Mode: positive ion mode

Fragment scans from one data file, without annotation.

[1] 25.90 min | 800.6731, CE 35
strong (>30%): 478.3293 504.3448 528.3448 741.4733 757.5124 781.6588 782.6609
medium (5-30%): 385.2736 416.2924 479.3319 502.3295 659.5383 676.5356 677.5472 758.5160 782.5670 783.6584 784.5845

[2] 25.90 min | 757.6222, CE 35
strong (>30%): 698.4088 739.6117
medium (5-30%): 574.4162 697.4059 699.4132 740.6146
weak (<5%): 496.3413 502.3279 573.4138 575.4201 633.5136 680.5386

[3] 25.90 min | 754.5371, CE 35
strong (>30%): 392.2921 393.2955 571.4696 629.4743 630.4777 694.5160 695.4626
medium (5-30%): 361.2736 362.2768 369.3511 612.5431 613.4810 613.5525 631.4793 694.4129 695.5156 696.4645 696.5259

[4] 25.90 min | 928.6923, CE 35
strong (>30%): 271.2232 359.2758 869.6383 882.5106 910.6635
medium (5-30%): 315.2495 360.2794 403.3033 431.0834 729.4987 745.6466 782.5640 783.5687 860.5338 868.6257 870.6415 883.5106 911.6706

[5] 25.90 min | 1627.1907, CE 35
strong (>30%): 794.6060 795.6095 816.5880 817.5917 832.5829 833.5863
medium (5-30%): 649.5166 650.5206 757.5146 758.5179 773.5088 774.5126 796.5963 810.6001 818.5966 830.5691 831.5699 834.5930

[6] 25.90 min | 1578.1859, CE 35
strong (>30%): 784.5847 794.6060
medium (5-30%): 768.5929 782.5654 783.5689 785.5882 795.6095 796.5883 798.6013 808.6242 810.6004 811.6037 818.6117 967.6492 1519.1053 1578.1854
weak (<5%): 760.5856 832.5807

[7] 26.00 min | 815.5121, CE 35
strong (>30%): 815.5117
medium (5-30%): 729.4022
weak (<5%): 375.1986 463.2505 551.3033 567.2982 595.3287 689.3711 743.4181

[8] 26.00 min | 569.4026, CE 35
strong (>30%): 569.4028
weak (<5%): 287.1465 371.2273 445.3286

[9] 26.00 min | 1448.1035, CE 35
strong (>30%): 706.5387 742.5748
medium (5-30%): 707.5418 720.5532 743.5774 756.5897 889.6051
weak (<5%): 704.5189 705.5256 721.5565 744.5843 746.5726 757.5948 760.5857 832.5818 925.6371 943.6501 1389.0347

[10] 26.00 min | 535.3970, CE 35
strong (>30%): 339.2495
medium (5-30%): 283.1871 340.2527
weak (<5%): 165.0895 177.1105 209.1158 255.1562 299.0605 309.1899 337.2339 409.1827 447.2584 489.3183 491.2845 503.1071 517.3613 517.3902 519.1384

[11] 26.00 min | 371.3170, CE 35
strong (>30%): 184.0734 236.2373 311.2944
medium (5-30%): 264.2686 312.2978 340.3571
weak (<5%): 185.0770 237.2407 265.2718 308.2464 312.3248 313.3016 315.2544 322.2621 329.2697 336.2781 343.2853 350.2935

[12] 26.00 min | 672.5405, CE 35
strong (>30%): 529.3725 655.5135
medium (5-30%): 403.2314 459.2788 530.3758 613.3464 656.5168
weak (<5%): 283.2618 284.2651 291.2304 335.2567 404.2347 415.2526 417.3719 441.3201 460.2823 485.3460 614.3496

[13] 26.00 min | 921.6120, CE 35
strong (>30%): 921.6122

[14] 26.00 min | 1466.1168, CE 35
strong (>30%): 706.5381 760.5848
medium (5-30%): 707.5415 720.5529 761.5882 774.6006
weak (<5%): 705.5257 734.5679 759.5719 762.5910 775.6018 889.6049 890.6091 943.6518 944.6552 945.6583 1407.0438

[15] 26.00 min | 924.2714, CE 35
strong (>30%): 355.0693 359.0277 429.0881 667.4545 865.6073
medium (5-30%): 299.0611 356.0695 371.1007 430.0886 445.1195 503.1070 613.4800 627.4595 641.4397 668.4576 864.5943 889.2328 890.2331

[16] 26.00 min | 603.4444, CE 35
strong (>30%): 603.4451
weak (<5%): 263.2369 319.2632 587.4163

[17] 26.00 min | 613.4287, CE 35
strong (>30%): 613.4292
weak (<5%): 331.1727 553.3634 554.3676

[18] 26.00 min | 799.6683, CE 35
strong (>30%): 740.4685 781.6570
medium (5-30%): 478.3271 504.3420 616.4772 675.5300 676.5327 739.4620 741.4698 757.5105 782.6572
weak (<5%): 577.5144 578.5209 659.5340 670.9764 671.4776 781.5559 782.5645

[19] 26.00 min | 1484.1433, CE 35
strong (>30%): 742.5749
medium (5-30%): 743.5782 756.5911 760.5849 925.6408
weak (<5%): 502.3285 725.5557 734.5684 757.5943 758.5686 761.5887 782.5672 783.5712 926.6438

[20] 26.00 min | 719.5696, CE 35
strong (>30%): 351.2137 595.4611 701.5572
medium (5-30%): 218.9781 305.2471 335.2184 349.1978 350.2012 352.2174 463.3409 477.3179 575.4067 593.3753 593.4538 594.4576 596.4657 702.5604 703.4638

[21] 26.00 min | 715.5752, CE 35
strong (>30%): 657.3736
medium (5-30%): 533.3810 688.4160 697.5658
weak (<5%): 333.2030 573.4004 592.5070 655.4847 656.3998 656.4903 698.5694

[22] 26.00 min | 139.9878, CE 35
strong (>30%): 116.9719 139.9879
medium (5-30%): 98.0713 98.9613 122.0713
weak (<5%): 99.0553 113.9636

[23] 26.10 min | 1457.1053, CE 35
strong (>30%): 647.5124 810.6008 993.6664
medium (5-30%): 648.5157 811.6039 824.6154 994.6693
weak (<5%): 629.5022 661.5295 706.5386 734.5683 742.5745 754.5392 825.6213 830.5815

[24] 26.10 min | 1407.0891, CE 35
strong (>30%): 647.5124 760.5850 943.6508 944.6544
medium (5-30%): 648.5159 761.5881 774.6008
weak (<5%): 629.5024 661.5277 759.5712 775.6040 782.5658 810.5967 811.6041 830.5786 832.5821 863.6843 884.5798

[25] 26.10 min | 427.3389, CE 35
strong (>30%): 427.3393
weak (<5%): 184.0734 357.1734 375.1849 407.2813 409.3107 409.3465

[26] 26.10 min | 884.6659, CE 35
strong (>30%): 271.2233 359.2759 816.5872 866.5873
medium (5-30%): 283.0158 315.2498 478.3271 526.3265 600.2524 603.5329 625.5143 685.4728 701.5440 722.5543 825.5381 838.4849 848.5735 867.5812

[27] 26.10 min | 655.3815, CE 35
strong (>30%): 529.3726
medium (5-30%): 283.2617 311.2932 376.2017 403.2315 514.2693 554.3012 555.3051 569.2731 599.2528 636.6280 637.3915 637.4865 655.3805
weak (<5%): 284.2650 287.1450 375.1980 553.2976

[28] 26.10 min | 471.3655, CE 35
strong (>30%): 471.3658
weak (<5%): 315.1805 359.2070 455.3378

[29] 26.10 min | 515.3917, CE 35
strong (>30%): 515.3922
weak (<5%): 499.3634

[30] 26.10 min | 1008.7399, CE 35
strong (>30%): 311.2903 991.7122 992.7153
medium (5-30%): 309.1868 313.3062 353.2127 357.3324 397.2394 441.2660 485.2919 767.4597 947.6864
weak (<5%): 312.2942 529.3181 573.3441 617.3747 859.6325 903.6592

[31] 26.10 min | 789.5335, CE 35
strong (>30%): 789.5350
weak (<5%): 507.2778 589.3564 645.4191 649.5190 665.5119 666.5167 701.4806

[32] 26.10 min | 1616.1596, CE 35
strong (>30%): 806.5669 810.6012 832.5828 833.5864
medium (5-30%): 623.5003 649.5169 650.5209 747.4924 773.5092 774.5125 782.5683 784.5837 804.5511 805.5537 807.5701 834.5919 1431.0316 1592.1604

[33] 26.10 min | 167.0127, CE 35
strong (>30%): 84.9595 125.9861
medium (5-30%): 120.0806 125.0820 143.9967 167.0127
weak (<5%): 69.0443 102.9700 107.0853 108.0417 115.9638 124.0867 124.1119 125.0707 148.1119 149.0959

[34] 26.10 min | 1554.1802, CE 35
strong (>30%): 760.5848 794.6062
medium (5-30%): 742.5751 743.5779 761.5872 772.5810 774.6001 782.5681 795.6096 808.6245 810.6006 811.6037 812.6075 943.6515 1495.1024
weak (<5%): 744.5889 783.5706 1554.1805

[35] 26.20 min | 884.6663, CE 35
strong (>30%): 359.2766 701.5462 825.5388
medium (5-30%): 271.2240 283.0163 315.2502 403.3033 542.3266 600.2512 625.5155 685.4718 702.5497 722.5495 826.5420 866.5888
weak (<5%): 506.3585 816.5124 837.5556

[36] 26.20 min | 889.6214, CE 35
strong (>30%): 889.6218
weak (<5%): 689.4439 830.5009

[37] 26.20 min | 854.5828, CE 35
strong (>30%): 837.5559
medium (5-30%): 291.2298 335.2562 711.4152 793.5316 838.5594
weak (<5%): 247.2035 265.1625 299.1833 309.1888 317.2454 343.2093 353.2150 397.2416 441.2681 485.2944 749.5043 795.4817

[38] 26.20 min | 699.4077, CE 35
strong (>30%): 364.2610 574.4888 641.3790 680.4927 681.5052
medium (5-30%): 311.2943 337.2733 359.2194 377.2294 502.3584 503.3699 569.4173 573.4000 575.4912 598.3274 639.3563 640.3631 663.4809

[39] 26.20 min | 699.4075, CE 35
strong (>30%): 573.3988 574.4869 699.4068
medium (5-30%): 283.2614 311.2928 447.2574 552.5051 558.2958 575.4906 598.3272 599.3311 613.2975 639.3613 641.3774 681.4175 682.5176
weak (<5%): 312.2964 419.2244

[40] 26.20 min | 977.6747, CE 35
strong (>30%): 977.6751
weak (<5%): 777.4969

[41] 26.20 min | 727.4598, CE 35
strong (>30%): 727.4597
medium (5-30%): 641.3500
weak (<5%): 271.1507 287.1456 331.1718 337.2727 375.1982 390.2761 391.1930 435.2191 463.2506 479.2455 507.2769 601.3188 655.3658 667.4862 668.4900 669.4453

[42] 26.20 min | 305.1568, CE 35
strong (>30%): 261.1305 261.2209 283.0301 305.1568
medium (5-30%): 147.0797 155.0695 163.1474 165.0903 173.0798 212.2368 217.1057 235.1687 265.0194 269.2265 287.1097 287.1269 287.1996 287.2367

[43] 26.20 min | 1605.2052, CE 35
strong (>30%): 794.6075 795.6106 810.6010 811.6044
medium (5-30%): 782.5683 783.5734 796.6033 808.6235 809.6251 812.6045 824.6173 825.6217 832.5821 994.6706 1605.2108
weak (<5%): 823.6080 833.5864 1566.1395

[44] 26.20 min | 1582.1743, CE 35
strong (>30%): 772.5852 810.6010
medium (5-30%): 760.5852 761.5890 773.5895 786.6018 811.6041 821.6273 822.6068 824.6167 832.5851 993.6672 1523.1125
weak (<5%): 771.5666 784.5816 812.6072 820.6226 955.6497

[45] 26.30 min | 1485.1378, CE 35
strong (>30%): 703.5751 782.5693 965.6357
medium (5-30%): 666.4841 704.5220 704.5797 725.5572 742.5752 743.5784 760.5854 761.5889 783.5725 796.5851 966.6390
weak (<5%): 542.4918 599.5026 723.4941 780.5543

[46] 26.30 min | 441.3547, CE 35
strong (>30%): 315.1800 441.3547
weak (<5%): 133.0858 146.9819 165.0910 184.0729 187.0128 209.1171 227.1280 269.2264 271.1540 287.2369 291.2319 316.1834 335.2578 385.1468 397.2950

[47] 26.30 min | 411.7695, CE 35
strong (>30%): 345.2097
medium (5-30%): 319.1940 337.2047 346.2130 363.2203 386.2365
weak (<5%): 271.1537 313.2044 343.1942 347.2165 359.1666 360.2206 364.2241 387.2399 393.3148

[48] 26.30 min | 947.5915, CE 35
strong (>30%): 947.5902
weak (<5%): 861.4809

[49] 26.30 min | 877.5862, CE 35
strong (>30%): 877.5866
weak (<5%): 677.4087 733.4713 808.5800 809.5839 819.4788

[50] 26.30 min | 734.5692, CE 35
strong (>30%): 548.3351 589.5543 611.4646 611.5369
medium (5-30%): 395.1324 478.3280 496.3382 506.3588 547.3312 549.3371 588.5429 595.3814 609.3966 609.5211 610.5244 705.4780
weak (<5%): 262.2514 649.4284

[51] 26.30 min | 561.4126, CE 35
strong (>30%): 283.1879 337.2348 543.4019 543.4750
medium (5-30%): 281.1724 284.1913 337.2712 338.2378 339.2506 417.3723 419.3885 449.3630 463.3787 524.4553 525.4653 542.4631 544.4035
weak (<5%): 405.3725

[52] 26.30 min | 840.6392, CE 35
strong (>30%): 781.5123
medium (5-30%): 271.2262 359.2785 506.3596 526.3290 527.3312 657.4361 657.5198 781.4371 782.5133 782.5711
weak (<5%): 315.2520 507.3625 583.4324 585.4470 611.4617 752.4807 822.5639

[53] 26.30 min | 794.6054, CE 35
strong (>30%): 652.5380 653.5430 670.4875 734.5040 735.4544 776.5212
medium (5-30%): 464.3490 478.3297 508.3743 526.3276 528.3441 611.4598 651.5327 667.4405 671.4888 736.4570 736.5235 784.5811

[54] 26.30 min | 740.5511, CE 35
strong (>30%): 227.1977
medium (5-30%): 228.2010 681.4820
weak (<5%): 271.2242 303.2143 359.2767 463.2491 535.5063 599.4995 600.5047 601.3179 615.4913 616.4953 641.3494 680.5048 682.4865

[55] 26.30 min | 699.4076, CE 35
strong (>30%): 507.3286 573.3997 587.2944 699.4068
medium (5-30%): 283.2634 291.2315 311.2943 312.2975 445.2910 558.2976 569.2852 574.4817 574.4888 598.3278 613.3017 641.3821 681.4182 682.5208

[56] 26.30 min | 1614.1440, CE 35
strong (>30%): 649.5169 804.5518 832.5827
medium (5-30%): 621.4855 745.4781 773.5094 782.5699 796.5854 805.5547 810.6006 824.6163 833.5861
weak (<5%): 622.4892 650.5200 746.4809 774.5122 783.5729 830.5696

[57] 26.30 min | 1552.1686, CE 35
strong (>30%): 742.5747 810.6007
medium (5-30%): 743.5779 756.5923 760.5858 761.5883 768.5945 770.5648 782.5680 783.5707 784.5798 790.5735 791.5774 792.5890 811.6034 824.6141
weak (<5%): 762.5894 780.5557

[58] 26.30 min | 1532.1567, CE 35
strong (>30%): 760.5852 761.5886 772.5806 773.5846 782.5687
medium (5-30%): 762.5929 774.5986 775.6040 783.5714 786.5979 787.6027 810.6007 943.6516 944.6544 1474.0969
weak (<5%): 784.5774 788.6090 955.6544

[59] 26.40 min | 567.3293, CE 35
strong (>30%): 426.2167 441.3203 455.2160 466.2487 549.3396
medium (5-30%): 287.1454 288.1493 343.1932 424.7764 425.2138 425.2784 425.3109 425.7798 425.8129 427.2202 465.2451 467.2519 549.4407

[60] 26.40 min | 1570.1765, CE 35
strong (>30%): 760.5851 810.6006
medium (5-30%): 761.5889 774.6013 811.6036 824.6152
weak (<5%): 775.6042 782.5687 783.5748 809.5901 825.6200 943.6517 993.6655 1511.1053 1570.1783
